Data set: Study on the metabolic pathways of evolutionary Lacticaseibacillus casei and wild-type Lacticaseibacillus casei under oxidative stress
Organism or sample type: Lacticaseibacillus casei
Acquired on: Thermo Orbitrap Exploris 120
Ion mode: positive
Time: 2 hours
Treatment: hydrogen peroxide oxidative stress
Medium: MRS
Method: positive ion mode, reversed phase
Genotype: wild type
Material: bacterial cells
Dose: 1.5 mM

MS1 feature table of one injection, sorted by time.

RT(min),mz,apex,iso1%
0.70,375.2358,3.6e6,-
0.70,389.2393,3.6e6,-
0.70,570.3002,3.5e6,-
0.70,112.0869,3.5e6,-
0.70,434.7175,3.5e6,-
0.70,315.6551,3.4e6,-
0.70,767.4061,3.3e6,-
0.70,359.1714,3.1e6,-
0.70,334.1607,3.1e6,-
0.70,329.1820,3.0e6,-
0.70,331.2340,2.9e6,-
0.70,335.1449,2.9e6,-
0.70,429.2086,2.9e6,-
0.70,485.3083,2.9e6,-
0.70,181.1260,2.8e6,-
0.70,389.1662,2.6e6,-
0.70,186.0873,2.6e6,-
0.70,526.2621,2.6e6,-
0.70,356.1932,2.5e6,-
0.70,402.1986,2.5e6,-
0.70,326.1823,2.5e6,-
0.70,243.1457,2.5e6,-
0.70,238.6388,2.5e6,-
0.70,457.2228,2.5e6,75
0.70,402.2467,2.4e6,-
0.70,264.6608,2.4e6,-
0.70,687.2952,2.3e6,-
0.70,392.2036,2.2e6,-
0.70,180.1363,2.2e6,-
0.70,256.6450,2.2e6,-
0.70,157.0972,2.2e6,-
0.70,689.2742,2.1e6,-
0.70,473.7149,2.1e6,-
0.70,533.2190,2.0e6,-
0.70,602.2402,1.9e6,-
0.71,170.0812,1.1e7,-
0.71,247.1289,1.1e7,-
0.71,201.0870,1.1e7,-
0.71,148.0968,1.0e7,-
0.71,230.1863,9.5e6,-
0.71,162.0761,8.5e6,-
0.71,364.0654,7.2e6,-
0.71,262.1395,6.6e6,-
0.71,236.1499,6.3e6,-
0.71,414.1975,5.6e6,-
0.71,501.2299,5.6e6,27
0.71,471.2926,4.2e6,-
0.71,305.1344,3.8e6,-
0.71,171.0764,3.5e6,-
0.71,201.6265,3.1e6,-
0.71,345.1773,3.0e6,-
0.71,472.2021,3.0e6,-
0.71,376.1825,2.9e6,-
0.71,227.1025,2.7e6,-
0.71,460.2026,2.5e6,67
0.71,519.2046,2.4e6,-
0.71,410.1827,2.4e6,-
0.71,222.6136,2.4e6,-
0.71,682.3635,2.4e6,-
0.71,247.1766,2.3e6,-
0.71,178.6000,2.3e6,-
0.71,333.1773,2.3e6,-
0.71,542.2572,2.0e6,-
0.71,341.1819,2.0e6,-
0.71,375.1881,1.9e6,-
0.71,137.0459,4.2e6,-
0.71,217.0819,2.5e6,-
0.72,490.2143,2.4e6,-
0.73,158.1540,2.2e6,-
0.73,237.1344,4.2e6,-
0.73,176.1223,3.9e6,-
0.74,322.1432,2.0e6,-
0.74,213.1234,8.5e6,-
0.74,470.2361,3.0e6,51
0.75,120.0655,1.1e7,7
0.75,104.1070,1.0e7,-
0.75,158.0924,7.9e6,-
0.75,134.0448,6.9e6,-
0.75,114.0662,3.3e6,-
0.75,172.9770,3.1e6,-
0.75,414.0456,2.8e6,17
0.75,194.1176,1.9e6,-
0.75,166.0533,8.2e6,6
0.75,310.1134,3.7e6,-
0.75,365.1055,3.2e6,-
0.75,304.1506,2.7e6,-
0.75,332.9673,2.6e6,-
0.76,226.1550,7.0e6,14
0.76,234.0972,3.5e6,-
0.76,149.0638,2.2e6,-
0.76,342.1396,5.4e6,-
0.76,182.0482,4.2e6,12
0.76,74.0601,3.9e6,-
0.76,261.0370,2.1e6,-
0.77,328.1061,2.1e6,-
0.78,426.0089,2.7e6,-
0.79,230.9902,8.0e6,8
0.80,124.0394,8.4e6,7
0.80,285.6535,2.0e6,-
0.81,437.9729,2.9e6,-
0.82,325.0434,4.7e6,-
0.83,242.9825,5.6e6,-
0.83,110.0201,3.5e6,-
0.85,344.1341,4.2e6,-
0.85,287.9802,5.0e6,-
0.85,335.9776,2.0e6,-
0.87,81.5206,2.9e6,-
0.87,233.9822,2.6e6,-
0.88,98.5121,6.7e6,-
0.88,110.0201,4.4e6,-
0.89,111.0203,2.5e6,-
0.89,81.5206,2.9e6,-
0.90,100.0757,1.5e7,7
0.90,317.1457,2.5e6,19
0.90,113.9637,2.0e6,-
0.91,182.9852,4.4e6,6
0.91,90.5070,2.9e6,-
0.91,99.5123,2.1e6,-
0.91,208.6163,2.8e6,20
0.92,141.9586,4.8e6,-
0.92,158.9614,3.8e6,-
0.92,186.9563,2.1e6,-
0.92,136.0618,1.3e7,5
0.92,324.0593,1.3e7,10
0.92,112.0506,3.7e6,-
0.93,264.1079,3.8e6,-
0.93,152.0568,1.0e7,-
0.93,244.0929,5.3e6,-
0.93,375.1513,2.0e6,-
0.94,217.1291,3.8e6,-
0.94,305.1346,3.4e6,-
0.94,274.1874,2.9e6,-
0.94,248.1242,2.4e6,-
0.94,310.1134,6.1e6,-
0.94,130.0975,5.0e6,-
0.94,203.1027,4.9e6,-
0.94,146.0925,3.5e6,-
0.94,363.1512,3.1e6,-
0.94,352.6645,2.6e6,-
0.94,391.1463,2.4e6,-
0.94,310.1534,2.3e6,-
0.95,330.0600,1.4e7,11
0.95,129.0659,1.4e7,-
0.95,286.1510,1.3e7,15
0.95,175.0238,1.3e7,-
0.95,307.0328,1.1e7,-
0.95,258.1087,9.9e6,11
0.95,171.0765,9.0e6,-
0.95,332.0757,7.2e6,-
0.95,420.1726,7.1e6,24
0.95,228.1456,6.7e6,-
0.95,189.1234,6.7e6,-
0.95,445.2046,6.3e6,18
0.95,217.0820,6.1e6,-
0.95,176.0918,6.0e6,-
0.95,331.1614,5.9e6,-
0.95,522.1867,5.8e6,20
0.95,213.0159,5.6e6,-
0.95,233.1132,5.3e6,-
0.95,560.2314,5.1e6,20
0.95,307.0834,5.1e6,24
0.95,334.1610,4.4e6,-
0.95,200.6188,4.2e6,-
0.95,227.0663,4.2e6,-
0.95,321.0931,4.1e6,-
0.95,144.0656,4.1e6,-
0.95,354.0966,3.9e6,-
0.95,162.0761,3.8e6,-
0.95,519.2051,3.7e6,-
0.95,289.1513,3.7e6,-
0.95,347.1563,3.6e6,-
0.95,333.2134,3.6e6,-
0.95,688.1019,3.2e6,-
0.95,462.1832,3.1e6,-
0.95,242.1500,3.1e6,-
0.95,169.0608,3.1e6,-
0.95,247.1406,3.0e6,-
0.95,515.1386,3.0e6,-
0.95,358.1719,3.0e6,-
0.95,436.7151,2.9e6,38
0.95,260.1241,2.9e6,-
0.95,410.1833,2.7e6,-
0.95,274.1397,2.6e6,-
0.95,432.1728,2.5e6,-
0.95,228.0980,2.3e6,-
0.95,144.6052,2.3e6,-
0.95,238.6179,2.3e6,-
0.95,381.1507,2.2e6,-
0.95,189.0870,2.2e6,-
0.95,187.6236,2.2e6,-
0.95,302.1347,2.1e6,-
0.95,415.1935,2.0e6,-
0.95,333.1411,2.0e6,-
0.95,263.1061,2.0e6,-
0.95,435.1726,2.0e6,-
0.95,495.2174,1.9e6,-
0.95,250.1283,1.9e6,-
0.95,294.1185,1.4e7,12
0.95,244.1291,1.2e7,-
0.95,301.1507,1.2e7,15
0.95,231.0976,1.1e7,11
0.95,262.1396,1.1e7,13
0.95,147.0289,1.0e7,-
0.95,388.1828,1.0e7,17
0.95,245.0769,9.8e6,11
0.95,274.0923,9.7e6,-
0.95,303.1664,9.0e6,12
0.95,193.0343,8.4e6,-
0.95,343.1613,8.2e6,-
0.95,574.2471,7.0e6,30
0.95,259.1289,6.8e6,-
0.95,310.1764,6.4e6,-
0.95,272.6397,6.1e6,25
0.95,446.1885,6.0e6,17
0.95,230.1864,5.5e6,-
0.95,291.4790,4.9e6,42
0.95,208.0639,4.8e6,-
0.95,195.1235,4.3e6,-
0.95,556.0927,4.0e6,23
0.95,216.6262,4.0e6,-
0.95,320.1455,3.9e6,-
0.95,277.0853,3.9e6,-
0.95,139.0026,3.8e6,-
0.95,157.0132,3.7e6,-
0.95,167.1103,3.7e6,-
0.95,257.1426,3.7e6,-
0.95,174.1126,3.5e6,-
0.95,376.1828,3.4e6,-
0.95,319.1612,3.3e6,-
0.95,373.1718,3.3e6,36
0.95,189.0983,3.2e6,-
0.95,416.1963,3.2e6,53
0.95,404.1777,3.0e6,-
0.95,268.1030,2.7e6,-
0.95,397.2203,2.7e6,-
0.95,166.1206,2.6e6,-
0.95,303.2028,2.6e6,-
0.95,188.1157,2.4e6,-
0.95,538.2178,2.3e6,64
0.95,292.1504,2.3e6,-
0.95,178.6001,2.3e6,-
0.95,176.0555,2.3e6,-
0.95,163.5948,2.1e6,-
0.95,317.1824,2.1e6,-
0.95,166.0724,2.1e6,-
0.95,164.0918,2.0e6,-
0.95,343.1729,2.0e6,-
0.95,395.1669,2.0e6,-
0.95,345.1405,1.9e6,-
0.96,246.1450,1.1e7,10
0.96,245.1133,6.6e6,-
0.96,159.1129,6.0e6,-
0.96,227.1027,5.9e6,-
0.96,430.1933,5.6e6,18
0.96,249.1451,5.1e6,-
0.96,317.2186,4.6e6,-
0.96,521.2209,4.4e6,18
0.96,372.1881,4.2e6,-
0.96,308.0214,3.7e6,-
0.96,174.1181,3.5e6,-
0.96,275.1714,3.2e6,-
0.96,347.2291,3.1e6,-
0.96,260.1970,3.0e6,-
0.96,216.1231,2.9e6,-
0.96,255.4612,2.8e6,-
0.96,158.1540,2.4e6,-
0.96,409.1837,2.2e6,-
0.96,631.0084,2.1e6,-
0.96,517.2252,2.0e6,-
0.96,217.1183,1.5e7,-
0.96,337.1607,3.7e6,-
0.96,263.6528,3.0e6,-
0.96,212.0078,2.5e6,-
0.96,335.9776,2.2e6,-
0.97,287.9803,1.2e7,11
0.97,356.6907,3.7e6,35
0.97,351.1764,2.3e6,-
0.97,153.0408,8.6e6,-
0.97,476.1989,7.7e6,18
0.97,269.1609,4.5e6,-
0.97,472.2149,2.9e6,-
0.97,322.0772,2.2e6,-
0.97,204.0867,2.0e6,-
0.98,158.0925,1.3e7,-
0.98,230.1136,4.9e6,-
0.98,242.9826,4.6e6,-
0.98,568.0237,2.2e6,-
0.98,375.9964,6.8e6,15
0.98,256.6451,3.9e6,-
0.98,338.1827,3.4e6,-
0.98,538.1818,2.3e6,-
0.98,236.1159,2.2e6,-
0.99,285.6535,1.3e7,5
0.99,361.1721,1.1e7,17
0.99,505.0390,5.4e6,18
0.99,133.5148,5.0e6,-
0.99,427.7095,4.3e6,42
0.99,282.1185,4.0e6,-
0.99,233.1497,3.6e6,-
0.99,303.1454,3.4e6,-
0.99,330.9987,2.9e6,-
0.99,329.1823,2.5e6,-
0.99,232.1404,2.1e6,-
0.99,177.5229,2.1e6,-
0.99,359.1564,2.1e6,32
0.99,219.1340,9.1e6,9
0.99,271.0013,6.4e6,-
0.99,442.0545,5.4e6,23
0.99,313.0120,5.4e6,14
0.99,294.1814,5.2e6,-
0.99,147.5943,3.6e6,-
0.99,633.0744,2.8e6,38
0.99,558.2524,2.8e6,-
0.99,359.0176,3.6e6,17
0.99,289.1396,2.9e6,-
0.99,180.1363,2.2e6,-
1.00,229.9747,6.8e6,-
1.00,104.0707,5.4e6,-
1.00,74.0965,3.7e6,-
1.00,258.1450,2.2e6,-
1.00,213.1235,1.3e7,13
1.00,275.1715,8.0e6,11
1.00,486.2313,6.0e6,20
1.00,331.6627,3.6e6,-
1.01,216.0980,2.3e6,-
1.01,113.0346,1.2e7,5
1.01,245.0770,8.5e6,12
1.01,314.0922,2.7e6,-
1.02,322.1435,6.5e6,14
1.02,331.1980,4.3e6,18
1.02,283.1292,3.8e6,12
1.02,375.2237,2.4e6,-
1.02,297.1084,7.4e6,12
1.02,188.1158,4.7e6,19
1.03,237.1348,1.2e7,10
1.03,326.1238,5.3e6,21
1.03,195.1235,3.5e6,-
1.03,345.2248,3.3e6,-
1.03,389.2396,2.7e6,15
1.03,284.1607,2.1e6,-
1.03,173.1160,7.3e6,19
1.03,212.1031,5.2e6,-
1.03,501.2310,5.0e6,21
1.03,81.5207,2.6e6,-
1.03,408.1981,2.3e6,22
1.03,485.3089,2.3e6,20
1.03,306.6686,2.1e6,-
1.04,491.2103,4.3e6,23
1.04,231.6316,2.5e6,-
1.04,113.9638,1.9e6,-
1.04,262.1400,7.4e6,12
1.04,526.2627,5.2e6,24
1.04,141.9587,4.3e6,-
1.04,90.5070,3.1e6,-
1.04,159.1129,3.1e6,-
1.05,348.0708,1.5e7,10
1.05,345.1771,1.0e7,-
1.05,472.2044,9.5e6,21
1.05,98.5121,8.3e6,-
1.05,328.1740,7.7e6,47
1.05,289.1509,5.6e6,13
1.05,405.1983,5.3e6,20
1.05,269.1610,5.1e6,-
1.05,287.9804,4.7e6,-
1.05,491.7575,3.4e6,58
1.05,111.0203,3.1e6,-
1.05,180.1364,3.0e6,-
1.05,190.0711,3.0e6,-
1.05,107.5994,2.8e6,-
1.05,462.2198,2.3e6,-
1.05,188.1212,4.0e6,-
1.05,362.0864,3.8e6,-
1.05,200.1031,2.7e6,-
1.05,252.1324,2.4e6,-
1.06,171.1129,3.6e6,-
1.06,519.2050,2.0e6,-
1.06,456.2085,1.9e6,33
1.06,451.7113,6.6e6,47
1.06,261.0904,3.0e6,-
1.06,123.0441,1.4e7,9
1.06,232.1293,9.7e6,-
1.06,147.0441,8.0e6,12
1.06,303.1666,6.6e6,16
1.06,183.0784,6.1e6,-
1.06,471.2928,5.9e6,26
1.06,558.7498,5.1e6,54
1.06,554.3049,4.2e6,35
1.06,542.1864,3.9e6,29
1.06,424.1717,3.5e6,-
1.06,375.1877,3.5e6,-
1.06,517.2256,3.0e6,28
1.06,447.2199,2.7e6,-
1.06,180.1239,2.7e6,-
1.06,442.1646,2.6e6,-
1.06,391.5267,2.2e6,77
1.06,363.1556,2.2e6,-
1.06,184.6180,2.2e6,-
1.06,91.0543,2.2e6,-
1.06,439.1825,2.1e6,-
1.06,242.1134,2.0e6,-
